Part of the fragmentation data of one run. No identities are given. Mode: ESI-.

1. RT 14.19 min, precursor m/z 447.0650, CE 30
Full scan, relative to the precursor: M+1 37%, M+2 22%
(225.0080,100%)
(208.9772,16%)
(243.0187,15%)
(68.0323,13%)
(226.0092,6%)
(149.0610,5%)
(225.0304,4%)

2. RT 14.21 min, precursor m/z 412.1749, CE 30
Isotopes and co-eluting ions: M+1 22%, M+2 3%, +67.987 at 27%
(389.1589,100%)
(345.1692,78%)
(121.0294,34%)
(305.1756,30%)
(390.1610,10%)
(363.1795,8%)
(143.1251,7%)
(266.1558,7%)
(184.8906,6%)
(99.9603,6%)
(108.0260,6%)
(113.1445,5%)
(66.9615,5%)

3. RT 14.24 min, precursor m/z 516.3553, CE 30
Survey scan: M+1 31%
(84.0091,100%)
(195.0989,8%)
(185.0148,7%)
(387.4656,7%)

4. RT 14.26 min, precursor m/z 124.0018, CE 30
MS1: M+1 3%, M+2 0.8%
(72.6326,100%)

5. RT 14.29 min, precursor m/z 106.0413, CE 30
(67.9320,100%)
(97.4366,30%)
(97.4430,29%)
(70.4099,14%)
(65.0658,12%)
(50.3931,12%)
(53.1039,12%)

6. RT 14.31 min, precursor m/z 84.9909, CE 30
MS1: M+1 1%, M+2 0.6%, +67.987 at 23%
(70.4555,100%)
(79.1600,92%)
(70.4588,82%)
(67.4224,77%)

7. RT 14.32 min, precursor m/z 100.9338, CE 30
(53.0410,100%)
(62.1588,95%)
(88.4743,95%)
(64.4816,84%)
(57.5172,79%)

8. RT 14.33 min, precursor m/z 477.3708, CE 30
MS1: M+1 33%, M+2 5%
(67.8992,100%)
(290.0823,13%)
(218.9005,12%)

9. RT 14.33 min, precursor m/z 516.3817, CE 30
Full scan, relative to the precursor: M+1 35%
(84.0091,100%)
(431.3669,9%)
(366.6634,8%)
(180.1990,8%)
(381.2726,8%)
(314.0134,7%)
(236.8967,7%)
(93.9049,6%)

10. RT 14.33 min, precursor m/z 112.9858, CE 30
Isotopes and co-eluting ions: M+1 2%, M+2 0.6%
(97.4368,100%)
(58.3908,90%)
(57.2286,84%)
(66.8139,84%)
(60.1330,83%)
(67.0002,78%)
(86.3125,73%)

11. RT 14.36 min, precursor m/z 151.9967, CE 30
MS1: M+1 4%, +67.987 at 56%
(84.9908,100%)
(70.2681,77%)
(97.4399,59%)
(139.3697,54%)
(70.3500,46%)
(137.0000,45%)
(67.1941,44%)
(79.6004,43%)

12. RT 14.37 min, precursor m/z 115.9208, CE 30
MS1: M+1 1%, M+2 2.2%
(71.8430,100%)
(104.6386,77%)
(59.1747,77%)
(58.6163,71%)

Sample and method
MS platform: Thermo Scientific Q Exactive Plus
